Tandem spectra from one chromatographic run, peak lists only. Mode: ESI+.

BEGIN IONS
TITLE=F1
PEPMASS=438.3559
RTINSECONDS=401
133.0855 14
155.0961 7
177.1102 10
183.2069 7
195.1271 6
221.1356 9
239.1466 75
240.1504 15
421.3502 100
422.3516 22
END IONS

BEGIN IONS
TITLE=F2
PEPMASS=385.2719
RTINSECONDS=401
107.0853 47
133.0854 100
151.0058 41
155.1035 36
177.1127 36
184.0535 39
189.0443 42
207.0519 58
349.1757 38
362.6972 36
END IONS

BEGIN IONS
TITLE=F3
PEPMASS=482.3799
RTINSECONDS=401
133.0833 14
177.1107 13
221.1326 6
271.2605 5
283.1725 68
284.1748 9
315.2866 9
465.3758 100
466.3800 30
467.3834 7
END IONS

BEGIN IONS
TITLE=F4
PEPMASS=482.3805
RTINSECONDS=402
133.0841 14
177.1099 24
271.2621 8
283.1723 55
284.1770 7
285.1755 5
421.3492 6
465.3764 100
466.3792 31
467.3831 7
END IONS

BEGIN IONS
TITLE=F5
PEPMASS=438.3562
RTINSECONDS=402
133.0836 26
177.1111 12
183.2079 6
195.1161 6
239.1459 67
240.1534 5
315.2839 6
421.3499 100
422.3526 26
423.3577 8
END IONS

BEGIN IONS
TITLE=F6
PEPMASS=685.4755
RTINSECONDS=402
127.1474 22
133.0832 100
177.1101 74
183.2089 27
221.1370 71
265.1634 50
271.2609 47
309.1831 37
315.2873 60
503.3022 44
END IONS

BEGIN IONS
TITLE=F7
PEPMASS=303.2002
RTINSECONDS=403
98.9722 8
100.9900 7
117.0141 7
145.0841 100
147.0304 8
176.9671 8
201.1456 26
202.1575 8
203.1605 7
301.1397 8
END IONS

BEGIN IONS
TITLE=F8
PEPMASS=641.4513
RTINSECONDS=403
133.0840 29
177.1110 29
221.1371 21
271.2609 16
315.2855 23
325.1980 93
326.2026 23
337.1025 100
338.1057 12
459.2785 25
END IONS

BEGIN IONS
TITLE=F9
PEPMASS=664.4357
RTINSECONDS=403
163.0722 8
325.1949 60
326.2071 10
343.1515 6
365.1338 100
366.1352 14
643.4896 7
660.5123 21
661.5118 19
662.5135 6
END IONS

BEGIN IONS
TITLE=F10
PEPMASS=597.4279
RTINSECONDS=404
133.0846 100
175.0996 27
177.1097 83
221.1360 62
227.2377 35
271.2615 33
315.2873 43
371.2242 27
415.2527 64
416.2533 28
END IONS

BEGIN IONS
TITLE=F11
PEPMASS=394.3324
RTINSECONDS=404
113.1356 4
133.0854 19
151.0950 5
177.1099 10
183.2089 10
195.1210 100
196.1258 10
377.3234 67
378.3283 17
379.3341 4
END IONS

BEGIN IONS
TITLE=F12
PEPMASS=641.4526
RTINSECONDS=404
133.0848 41
177.1115 47
221.1341 38
265.1624 42
309.1923 38
315.2867 32
325.1967 83
337.1054 100
459.2759 65
460.2785 52
END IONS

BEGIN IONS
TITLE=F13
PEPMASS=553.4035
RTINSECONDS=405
133.0843 97
177.1102 64
183.2087 26
221.1351 27
227.2338 16
271.2589 22
283.1733 19
315.2871 26
371.2249 100
372.2275 29
END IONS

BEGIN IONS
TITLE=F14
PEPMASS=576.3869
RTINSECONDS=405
134.0863 43
210.1078 41
255.2350 41
271.1680 43
337.1029 100
341.2557 46
365.1339 89
386.0092 43
556.4386 98
574.6124 57
END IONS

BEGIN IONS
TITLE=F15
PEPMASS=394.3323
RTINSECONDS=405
133.0836 14
134.0863 3
151.0939 5
177.1082 8
195.1207 100
196.1227 11
197.1231 3
377.3241 49
378.3260 14
END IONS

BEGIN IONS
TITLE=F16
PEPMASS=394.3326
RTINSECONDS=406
113.1294 4
133.0850 16
151.0937 4
177.1108 13
195.1206 100
196.1240 12
377.3235 48
378.3253 13
END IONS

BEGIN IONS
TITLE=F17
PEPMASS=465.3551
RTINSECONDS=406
133.0841 65
177.1095 26
183.2088 9
195.1263 9
221.1351 9
239.1455 10
283.1718 100
284.1749 18
315.2869 7
421.3477 6
END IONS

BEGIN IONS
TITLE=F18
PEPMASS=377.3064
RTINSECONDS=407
112.0462 5
133.0839 37
151.0924 18
175.0969 5
177.1121 9
178.1104 5
195.1206 100
196.1213 12
337.0922 8
363.3106 6
END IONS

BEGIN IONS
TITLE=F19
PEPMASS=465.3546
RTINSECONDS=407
133.0850 50
141.1645 11
177.1101 44
183.2071 17
195.1199 17
221.1385 9
239.1488 8
265.1592 10
283.1740 100
284.1780 12
END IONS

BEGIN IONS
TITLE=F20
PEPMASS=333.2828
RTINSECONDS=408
105.0331 18
133.0831 11
149.0586 100
150.0620 17
151.0933 48
152.0982 21
203.1719 6
269.9866 9
318.1762 6
END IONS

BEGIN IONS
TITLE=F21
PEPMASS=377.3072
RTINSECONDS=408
85.9646 6
107.0680 8
113.1304 8
127.1487 14
133.0839 76
151.0932 15
177.0940 7
177.1130 21
195.1206 100
196.1235 13
END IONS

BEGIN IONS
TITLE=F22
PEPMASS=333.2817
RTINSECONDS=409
105.0310 25
106.0345 6
133.0861 14
149.0576 100
150.0591 13
151.0953 39
200.0777 6
224.1089 6
231.0128 5
298.2073 7
END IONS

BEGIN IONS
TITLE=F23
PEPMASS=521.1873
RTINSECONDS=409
215.1464 62
225.1101 91
233.0813 76
291.1937 65
310.1943 68
323.1474 71
443.7793 76
480.4836 76
498.4990 74
519.3229 100
END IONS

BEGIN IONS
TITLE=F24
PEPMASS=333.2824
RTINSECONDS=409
100.0730 5
105.0315 20
107.0680 5
127.1408 5
133.0828 16
149.0583 100
150.0605 13
151.0954 19
152.0986 7
195.0894 5
END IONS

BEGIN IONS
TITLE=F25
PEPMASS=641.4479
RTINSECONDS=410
133.0832 100
177.1091 76
183.2086 35
221.1339 25
265.1641 21
315.2861 24
316.2834 21
325.2017 27
459.2743 98
460.2794 23
END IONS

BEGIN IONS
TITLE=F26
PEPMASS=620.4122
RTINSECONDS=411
147.1149 76
177.1021 76
242.7500 79
254.9589 79
538.3033 88
599.4524 91
600.4465 82
614.3917 88
617.4998 76
618.0982 100
END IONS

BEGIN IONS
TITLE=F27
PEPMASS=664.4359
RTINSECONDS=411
195.1423 51
215.0444 51
223.0923 51
227.0293 58
365.1345 78
367.1408 53
450.2614 56
611.4875 60
661.3738 60
661.5209 100
END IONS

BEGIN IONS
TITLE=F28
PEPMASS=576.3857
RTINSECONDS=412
171.0637 21
174.0961 16
261.1039 18
316.8159 16
337.1005 100
365.1296 22
413.3712 19
556.4324 17
573.4689 28
574.4074 16
END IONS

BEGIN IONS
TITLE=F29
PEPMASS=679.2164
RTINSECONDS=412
185.1421 5
234.0689 4
261.1002 4
319.1960 3
337.1024 43
338.1073 9
365.1335 100
366.1365 26
368.1528 5
677.4675 3
END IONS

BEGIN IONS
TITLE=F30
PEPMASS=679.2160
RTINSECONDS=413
337.1033 57
338.1066 7
340.1109 5
351.2480 4
363.2198 4
365.1333 100
366.1377 48
367.1383 6
413.1454 4
666.4503 4
END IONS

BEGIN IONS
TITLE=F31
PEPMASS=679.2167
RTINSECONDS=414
123.1090 4
233.0753 3
261.1313 4
321.1052 4
337.1028 52
338.1042 15
339.1167 4
365.1335 100
366.1357 23
677.4734 8
END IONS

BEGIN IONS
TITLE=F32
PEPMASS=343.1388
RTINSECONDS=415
105.0322 42
106.0335 10
147.1125 7
163.0740 100
164.0759 12
165.0739 6
197.0438 6
272.1503 7
309.2148 6
340.7272 9
END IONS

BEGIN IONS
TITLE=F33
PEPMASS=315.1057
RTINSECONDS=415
105.0310 35
123.1134 8
149.0565 100
150.0607 17
197.0075 9
205.1178 8
217.1956 14
225.0356 10
228.0370 8
313.1569 12
END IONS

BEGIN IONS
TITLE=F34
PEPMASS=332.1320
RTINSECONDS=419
105.0323 59
106.0368 4
149.0582 100
150.0615 28
209.0833 7
274.1481 7
313.1533 6
END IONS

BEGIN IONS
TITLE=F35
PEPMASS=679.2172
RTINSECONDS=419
335.1899 4
337.1035 48
338.1062 8
365.1331 100
366.1378 23
367.1359 5
675.9782 4
END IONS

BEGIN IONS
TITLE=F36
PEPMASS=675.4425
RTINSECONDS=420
163.0736 8
199.1228 4
270.1336 3
336.1677 4
337.1026 50
360.1805 4
361.2710 3
365.1337 100
366.1404 5
607.6243 3
END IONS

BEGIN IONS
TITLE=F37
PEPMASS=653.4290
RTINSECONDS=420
133.0833 4
337.1021 100
338.1063 22
339.1048 5
END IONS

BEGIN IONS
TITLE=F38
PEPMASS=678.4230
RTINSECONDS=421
337.1031 50
338.1050 5
365.1335 100
366.1371 17
END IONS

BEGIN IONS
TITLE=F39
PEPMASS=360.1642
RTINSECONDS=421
105.0319 29
111.9557 5
163.0743 100
164.0768 12
165.1760 4
173.1502 4
189.1619 6
285.0685 5
333.1327 4
357.2864 6
END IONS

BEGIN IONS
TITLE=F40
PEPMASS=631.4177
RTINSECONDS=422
133.0852 14
261.1089 15
262.1089 7
337.1066 6
377.2185 7
409.1272 15
507.1962 18
508.2045 8
628.4927 9
629.2316 100
END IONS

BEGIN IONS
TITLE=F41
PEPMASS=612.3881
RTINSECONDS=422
89.0575 14
133.0852 22
144.0730 20
333.1841 12
600.9180 20
601.4231 15
603.4034 17
609.4346 100
609.9335 84
610.4370 74
END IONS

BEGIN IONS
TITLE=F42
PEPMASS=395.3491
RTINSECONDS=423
119.0825 13
133.0840 42
133.1006 34
145.0995 20
195.1212 100
213.1622 16
255.2064 15
271.2534 14
377.3236 68
378.3246 26
END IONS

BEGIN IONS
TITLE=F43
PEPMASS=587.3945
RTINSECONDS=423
133.0837 100
144.0765 45
285.1862 33
337.1110 33
393.8179 35
483.2618 31
538.9539 32
578.9119 77
579.4044 82
585.4148 33
END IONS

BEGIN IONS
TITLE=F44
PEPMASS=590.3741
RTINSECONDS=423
133.0832 15
276.1500 11
337.1016 40
578.8980 16
579.4123 21
579.9127 16
581.3915 15
587.4222 100
587.9244 91
588.4260 50
END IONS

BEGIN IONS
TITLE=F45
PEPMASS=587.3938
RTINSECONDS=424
146.0966 46
265.8343 44
337.1003 56
341.2265 46
365.1441 56
435.0277 46
578.9118 100
579.4095 61
581.3901 51
581.8796 71
END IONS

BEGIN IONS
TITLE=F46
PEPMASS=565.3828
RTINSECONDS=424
102.0690 36
122.0612 31
133.0862 44
139.1099 31
177.1153 41
337.1001 33
556.8950 100
557.3971 60
557.8890 93
559.3712 46
END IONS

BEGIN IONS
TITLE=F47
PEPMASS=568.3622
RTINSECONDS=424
133.0826 15
375.1997 9
377.2162 14
556.8981 13
557.4017 25
559.3672 19
559.8693 12
565.4067 85
565.9100 100
566.4102 48
END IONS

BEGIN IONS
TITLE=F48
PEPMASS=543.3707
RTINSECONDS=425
133.0838 26
333.1862 11
507.4893 12
509.9917 17
519.0085 25
534.8813 100
535.3858 61
535.8772 20
537.3572 26
537.8625 28
END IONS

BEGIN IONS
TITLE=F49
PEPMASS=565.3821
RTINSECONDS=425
133.0858 58
252.1696 37
333.1953 38
337.0976 46
377.2174 62
461.7537 36
482.2611 34
556.8929 88
559.3687 100
559.8688 57
END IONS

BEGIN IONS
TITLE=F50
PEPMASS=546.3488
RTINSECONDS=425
177.1093 15
337.1022 31
534.8819 59
535.3836 20
535.8910 18
537.3586 23
537.8625 27
543.3957 74
543.8998 100
544.3980 50
END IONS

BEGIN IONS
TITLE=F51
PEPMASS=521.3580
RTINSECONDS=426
124.0793 12
133.0807 19
285.2726 12
414.7610 12
415.2568 15
512.8676 100
513.3723 67
513.8709 16
515.3444 49
515.8510 12
END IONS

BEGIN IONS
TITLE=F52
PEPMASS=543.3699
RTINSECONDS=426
124.0793 58
133.0813 52
377.2104 56
488.2701 52
518.9983 81
534.8814 73
535.3773 67
535.8836 94
537.3636 100
537.8611 85
END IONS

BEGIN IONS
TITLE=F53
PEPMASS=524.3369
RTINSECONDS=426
133.0832 30
512.8685 100
513.3715 75
513.8668 19
515.3448 66
515.8525 35
521.2059 19
521.3801 95
521.8859 100
522.3821 47
END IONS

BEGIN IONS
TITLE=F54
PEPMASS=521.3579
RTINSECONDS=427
133.0809 19
144.0707 13
210.1166 15
346.2506 16
350.2762 14
414.7519 25
512.8696 100
513.3714 57
515.8463 34
516.3550 21
END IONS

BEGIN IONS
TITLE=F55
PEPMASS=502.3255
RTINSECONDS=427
221.1336 27
490.8542 81
491.3564 70
491.8633 24
493.3341 69
493.8375 38
494.3384 29
499.3693 84
499.8726 100
500.3754 42
END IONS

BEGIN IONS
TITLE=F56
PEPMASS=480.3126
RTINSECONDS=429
133.0835 37
177.1087 24
468.8447 72
469.3447 97
469.8430 40
471.3188 100
471.8199 51
472.3155 22
477.3561 56
477.8579 61
END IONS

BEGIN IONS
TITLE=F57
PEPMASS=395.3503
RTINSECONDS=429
105.0683 67
111.1131 47
123.1112 50
133.0986 66
145.0999 100
159.1160 63
161.1274 56
178.0886 54
213.1620 47
241.1879 41
END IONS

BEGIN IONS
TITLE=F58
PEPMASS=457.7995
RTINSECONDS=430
177.1087 17
254.1398 19
340.2038 22
351.1966 18
446.8298 79
447.3309 39
449.3059 100
449.8079 49
455.3406 23
455.8433 37
END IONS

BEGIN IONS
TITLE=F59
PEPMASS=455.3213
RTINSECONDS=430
133.0841 17
340.2079 11
351.1984 11
351.7008 14
438.3120 13
446.8299 100
447.3320 63
447.8318 22
449.3060 68
449.8098 25
END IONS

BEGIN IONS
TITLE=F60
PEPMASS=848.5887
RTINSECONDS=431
133.0828 46
177.1066 23
199.1200 19
265.1668 22
285.2766 28
309.1912 20
556.9783 20
638.0329 20
831.6023 100
832.6077 73
END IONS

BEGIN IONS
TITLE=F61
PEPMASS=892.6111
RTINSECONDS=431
133.0812 49
136.1223 39
284.8371 43
285.0653 41
397.1906 47
569.3396 43
647.3018 43
668.6850 49
840.8300 43
875.6265 100
END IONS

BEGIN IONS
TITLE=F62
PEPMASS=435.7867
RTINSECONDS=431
133.0859 18
177.1094 18
318.1930 17
329.1863 30
424.8146 30
425.3202 36
427.2939 100
427.7987 23
428.2969 23
433.3354 19
END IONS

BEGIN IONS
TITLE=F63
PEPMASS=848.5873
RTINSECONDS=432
133.0833 100
212.8517 32
221.1366 44
231.0582 33
321.1159 32
337.1000 61
342.0533 33
450.3329 33
831.6030 81
832.6069 36
END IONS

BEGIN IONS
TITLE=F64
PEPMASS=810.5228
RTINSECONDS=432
179.1266 16
232.8629 16
332.1393 17
349.2388 15
380.0250 16
527.3958 16
598.7862 17
806.6053 100
807.6064 18
808.6360 16
END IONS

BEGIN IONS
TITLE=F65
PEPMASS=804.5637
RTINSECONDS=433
127.1498 14
133.0840 25
221.1381 17
225.0743 17
265.1618 22
309.1885 15
337.0992 16
438.5220 18
787.5746 100
788.5708 50
END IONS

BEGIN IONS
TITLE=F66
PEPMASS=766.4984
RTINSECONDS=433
155.1753 34
161.1358 35
243.1311 38
365.1201 34
383.2137 35
393.8494 37
483.3446 35
762.5833 100
763.3180 35
763.5833 57
END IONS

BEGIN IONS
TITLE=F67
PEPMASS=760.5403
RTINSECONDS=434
133.0832 26
161.1157 15
177.1128 25
227.1043 12
285.2786 31
330.3053 15
547.3235 20
743.5508 100
744.5490 43
745.5566 13
END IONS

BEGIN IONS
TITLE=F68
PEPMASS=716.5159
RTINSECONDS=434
117.0873 13
133.0834 26
177.1092 11
221.1384 14
241.2513 13
285.2786 21
286.2773 11
503.3123 22
699.5189 100
700.5290 21
END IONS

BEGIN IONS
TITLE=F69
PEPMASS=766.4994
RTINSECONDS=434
134.0979 96
205.1520 85
211.1294 85
223.0448 88
319.1880 85
331.3139 85
337.1048 88
533.0485 85
658.6669 96
748.4923 100
END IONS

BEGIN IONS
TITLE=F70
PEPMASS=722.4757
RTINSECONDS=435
124.0794 28
188.0999 36
241.1976 28
329.1966 31
337.1049 35
365.1378 42
702.5384 31
703.4587 27
718.5505 72
719.5548 100
END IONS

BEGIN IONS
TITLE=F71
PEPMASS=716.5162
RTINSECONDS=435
133.0834 45
177.1111 31
221.1366 18
285.2728 24
309.1933 19
329.3038 23
503.3016 15
699.5252 100
700.5321 47
713.4543 14
END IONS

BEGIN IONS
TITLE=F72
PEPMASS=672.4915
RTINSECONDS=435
133.0837 35
177.1091 11
285.2698 16
309.1880 9
329.3023 19
330.3055 11
459.2780 14
611.4687 19
655.4965 100
656.4977 56
END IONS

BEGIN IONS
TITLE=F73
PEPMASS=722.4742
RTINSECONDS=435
121.0617 59
227.1702 62
295.2007 68
337.1086 68
381.1042 100
702.5200 62
710.4418 68
718.5491 62
719.5619 95
720.5478 78
END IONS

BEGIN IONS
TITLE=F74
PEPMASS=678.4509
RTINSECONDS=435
163.0774 4
337.1028 73
338.1043 19
364.6992 5
365.1329 100
366.1355 27
366.1777 6
367.1384 5
674.5291 5
675.5264 7
END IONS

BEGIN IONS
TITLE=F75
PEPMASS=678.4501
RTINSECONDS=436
163.0748 3
337.1034 65
338.1035 13
365.1337 100
366.1394 16
592.3283 3
658.5016 3
676.4855 4
END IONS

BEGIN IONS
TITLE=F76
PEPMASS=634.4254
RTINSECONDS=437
160.9845 96
241.1945 88
280.2321 84
307.2531 96
366.1360 88
433.1513 92
436.4055 96
595.0656 96
614.4854 88
631.5092 100
END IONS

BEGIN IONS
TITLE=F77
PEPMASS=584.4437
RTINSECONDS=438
133.0835 23
177.1105 22
221.1362 10
285.2743 12
329.3018 16
371.2248 17
567.4452 100
568.4455 32
569.4465 9
570.4545 6
END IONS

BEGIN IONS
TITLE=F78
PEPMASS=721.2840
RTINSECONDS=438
105.0317 94
123.0421 32
137.1099 27
177.0900 100
178.0946 56
179.0947 45
227.1282 20
277.2248 21
377.1909 47
378.1935 32
END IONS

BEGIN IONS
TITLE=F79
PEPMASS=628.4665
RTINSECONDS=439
117.0915 15
121.1010 15
221.1329 15
244.1584 16
261.1098 15
285.2802 15
337.1015 24
455.2320 15
611.4709 100
612.4720 60
END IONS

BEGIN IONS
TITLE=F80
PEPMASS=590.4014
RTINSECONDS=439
157.0957 52
320.0409 50
337.1029 100
365.1352 98
372.2287 52
402.9687 46
543.0881 46
570.4548 82
586.4736 52
587.4819 70
END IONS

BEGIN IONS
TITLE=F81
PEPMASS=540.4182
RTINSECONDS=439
133.0846 23
177.1108 11
241.2506 10
285.2754 7
327.2029 18
329.3013 10
435.3604 7
523.4188 100
524.4227 33
525.4207 10
END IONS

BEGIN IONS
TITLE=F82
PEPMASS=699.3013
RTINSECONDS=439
105.0314 33
177.0892 100
178.0900 10
183.0999 14
337.1001 19
343.1511 17
377.1949 88
378.1953 30
577.2964 15
578.3033 13
END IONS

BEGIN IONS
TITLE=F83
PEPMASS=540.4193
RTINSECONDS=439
133.0833 18
177.1104 14
221.1376 9
241.2515 4
285.2773 10
327.2002 18
329.3027 8
523.4180 100
524.4204 36
525.4281 7
END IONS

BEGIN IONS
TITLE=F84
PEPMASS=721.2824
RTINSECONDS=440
105.0330 96
137.0936 30
177.0892 100
178.0930 47
265.1572 30
282.2458 31
291.1530 34
324.1764 36
448.9291 41
719.3723 30
END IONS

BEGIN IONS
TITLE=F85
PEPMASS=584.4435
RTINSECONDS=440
133.0844 34
177.1135 17
221.1386 20
285.2750 14
329.3036 14
435.3761 12
567.4406 100
568.4489 32
569.4444 13
582.3682 13
END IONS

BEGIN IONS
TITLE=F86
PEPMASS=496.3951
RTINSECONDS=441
133.0836 17
177.1096 15
221.1359 6
283.1727 25
285.2774 12
286.2801 4
329.3019 6
479.3913 100
480.3944 36
481.3977 9
END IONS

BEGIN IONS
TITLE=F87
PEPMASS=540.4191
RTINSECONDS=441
133.0835 32
177.1096 21
221.1388 12
285.2758 22
327.1999 27
329.3037 23
435.3658 17
523.4192 100
524.4194 44
525.4238 13
END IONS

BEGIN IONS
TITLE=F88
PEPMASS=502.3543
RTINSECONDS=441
177.0908 100
210.1541 74
261.1195 81
265.0958 70
379.2078 74
397.1708 70
443.3232 74
444.7937 70
469.3382 85
489.2153 74
END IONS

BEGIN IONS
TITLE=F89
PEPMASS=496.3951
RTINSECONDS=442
127.1470 5
133.0850 20
177.1110 21
178.1142 7
283.1730 16
285.2776 10
329.3030 6
479.3920 100
480.3970 32
481.3998 7
END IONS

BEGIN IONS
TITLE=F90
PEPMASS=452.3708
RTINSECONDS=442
133.0846 17
134.0887 5
141.1604 7
177.1096 9
239.1466 31
241.2514 8
285.2746 10
329.3044 17
435.3653 100
436.3673 22
END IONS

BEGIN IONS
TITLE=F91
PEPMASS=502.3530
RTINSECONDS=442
173.1163 61
177.0896 76
207.9550 64
227.1192 64
328.0072 73
337.1018 100
350.8383 73
373.9030 64
410.7445 79
485.3487 61
END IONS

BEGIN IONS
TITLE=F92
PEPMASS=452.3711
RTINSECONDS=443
133.0861 16
134.0879 4
141.1102 5
151.0930 4
177.1112 12
239.1483 28
240.1505 9
285.2785 8
435.3654 100
436.3712 24
END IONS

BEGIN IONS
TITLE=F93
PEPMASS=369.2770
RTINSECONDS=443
200.1509 27
217.0813 32
325.2512 31
358.8340 32
367.1322 100
367.1915 27
END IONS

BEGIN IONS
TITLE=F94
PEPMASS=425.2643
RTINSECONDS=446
143.0844 62
149.0601 52
167.0569 69
179.0867 52
203.0415 48
261.1077 57
417.9562 55
423.2007 100
423.3019 60
END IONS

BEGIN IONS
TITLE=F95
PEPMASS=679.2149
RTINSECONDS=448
123.1134 3
337.1026 53
338.1049 12
362.9130 3
365.1342 100
366.1380 19
367.1446 10
439.3551 3
END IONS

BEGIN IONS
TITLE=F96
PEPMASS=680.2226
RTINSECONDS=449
124.0838 3
336.8921 3
337.1036 64
338.1062 13
365.1337 100
366.1361 37
367.1401 4
663.4463 4
END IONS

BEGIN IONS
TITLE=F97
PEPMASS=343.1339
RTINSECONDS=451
105.0329 32
105.0541 5
163.0735 100
164.0763 19
165.0816 9
255.2352 7
293.0322 6
293.1956 7
306.1355 6
327.0753 6
END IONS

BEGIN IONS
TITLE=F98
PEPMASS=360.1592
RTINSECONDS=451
105.0317 57
106.0378 9
162.0760 4
163.0736 100
164.0776 12
202.1163 4
203.0643 4
221.1173 4
END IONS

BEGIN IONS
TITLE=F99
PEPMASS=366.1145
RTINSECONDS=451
117.0614 61
143.0844 82
231.8780 58
243.1006 67
293.1547 100
327.2084 61
END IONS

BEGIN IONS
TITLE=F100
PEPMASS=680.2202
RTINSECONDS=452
337.1032 65
338.1043 18
339.1010 5
365.1326 100
366.1388 28
367.1417 8
END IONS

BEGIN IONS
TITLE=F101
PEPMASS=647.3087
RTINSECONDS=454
112.0883 8
121.0966 7
135.1128 6
197.1275 6
264.9404 7
337.1034 100
338.1043 10
467.1397 7
527.3901 14
528.4039 9
END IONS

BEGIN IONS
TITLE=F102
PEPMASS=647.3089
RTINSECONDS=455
239.0840 10
265.1011 7
291.8251 5
320.2401 6
337.1017 100
338.1005 11
527.3896 15
538.7830 6
567.4435 6
645.4611 5
END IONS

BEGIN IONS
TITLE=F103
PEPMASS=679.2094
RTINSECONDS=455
276.9732 3
277.0659 3
337.1031 66
338.1079 14
339.1054 5
363.4472 3
365.1338 100
366.1362 20
367.1417 9
END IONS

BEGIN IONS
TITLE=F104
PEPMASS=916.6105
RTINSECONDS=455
256.9643 18
299.9289 18
309.2767 19
310.2827 18
543.9554 31
545.9576 37
565.9631 41
657.9636 27
677.9719 100
789.9907 86
END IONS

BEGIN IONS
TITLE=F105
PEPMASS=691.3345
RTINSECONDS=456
153.0896 23
266.1034 47
365.1379 23
381.1079 40
436.3099 28
459.2196 24
571.4171 100
572.4156 44
573.4134 24
653.5687 23
END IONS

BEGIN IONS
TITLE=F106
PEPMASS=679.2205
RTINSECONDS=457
337.1040 56
338.1057 10
365.1335 100
366.1357 17
367.1367 7
437.3487 3
END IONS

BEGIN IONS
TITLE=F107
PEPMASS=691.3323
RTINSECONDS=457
239.0826 25
265.1071 17
303.2341 15
373.2227 14
555.2761 14
571.4174 100
572.4229 28
573.4217 15
587.4049 23
591.4261 18
END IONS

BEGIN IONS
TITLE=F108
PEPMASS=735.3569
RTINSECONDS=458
117.0893 23
121.1053 23
443.7877 26
615.4410 100
616.4512 40
633.4495 27
634.4576 25
635.4478 53
731.4739 24
733.5133 22
END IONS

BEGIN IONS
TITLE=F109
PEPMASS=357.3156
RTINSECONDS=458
101.0599 5
105.0322 41
149.1280 5
163.0732 100
225.1101 5
257.2542 5
303.3110 5
323.2248 5
332.8281 5
355.2801 17
END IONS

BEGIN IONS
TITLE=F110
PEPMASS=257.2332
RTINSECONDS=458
101.0600 49
103.0757 100
117.0865 68
121.0966 60
129.0919 52
131.1059 60
143.1058 45
163.0757 100
167.1427 58
173.1529 67
END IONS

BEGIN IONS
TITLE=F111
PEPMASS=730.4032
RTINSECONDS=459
137.0935 6
176.1482 6
337.1000 10
411.1676 7
615.4381 7
633.3859 6
633.4521 100
634.4531 43
635.4620 21
728.4484 6
END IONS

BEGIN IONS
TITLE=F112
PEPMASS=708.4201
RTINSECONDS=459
119.0856 4
201.8703 5
361.7284 5
365.1327 100
366.1365 23
628.5009 15
629.5025 6
633.4616 7
705.4720 8
706.4917 4
END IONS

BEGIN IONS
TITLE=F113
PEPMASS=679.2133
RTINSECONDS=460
337.1033 46
338.1054 9
365.1327 100
366.1378 22
367.1422 6
END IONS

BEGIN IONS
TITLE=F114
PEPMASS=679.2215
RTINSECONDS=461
105.0296 5
192.1652 3
277.2147 3
309.2762 5
335.2044 3
337.1016 58
338.1063 14
365.1332 100
366.1365 19
367.1391 7
END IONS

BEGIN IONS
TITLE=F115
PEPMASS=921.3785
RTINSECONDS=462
177.0880 30
250.9063 40
319.9306 27
321.9268 53
453.9456 27
565.9612 75
657.9742 26
677.9774 98
678.9681 28
789.9879 100
END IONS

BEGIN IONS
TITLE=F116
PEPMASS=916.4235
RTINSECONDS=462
105.0297 58
177.0885 81
178.0914 26
321.9289 36
341.9346 30
413.9309 26
565.9637 36
577.3009 32
677.9769 87
789.9853 100
END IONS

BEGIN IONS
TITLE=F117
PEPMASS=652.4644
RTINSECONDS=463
274.1680 3
309.2764 11
337.1029 100
338.1052 22
339.1071 6
415.2264 3
635.4695 4
END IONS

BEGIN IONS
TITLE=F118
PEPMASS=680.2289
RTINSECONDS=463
337.1030 56
338.1039 9
365.1335 100
366.1373 21
677.4318 3
END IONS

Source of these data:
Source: Homo sapiens
Mass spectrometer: maXis
Sample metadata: material: skin swab
Dataset: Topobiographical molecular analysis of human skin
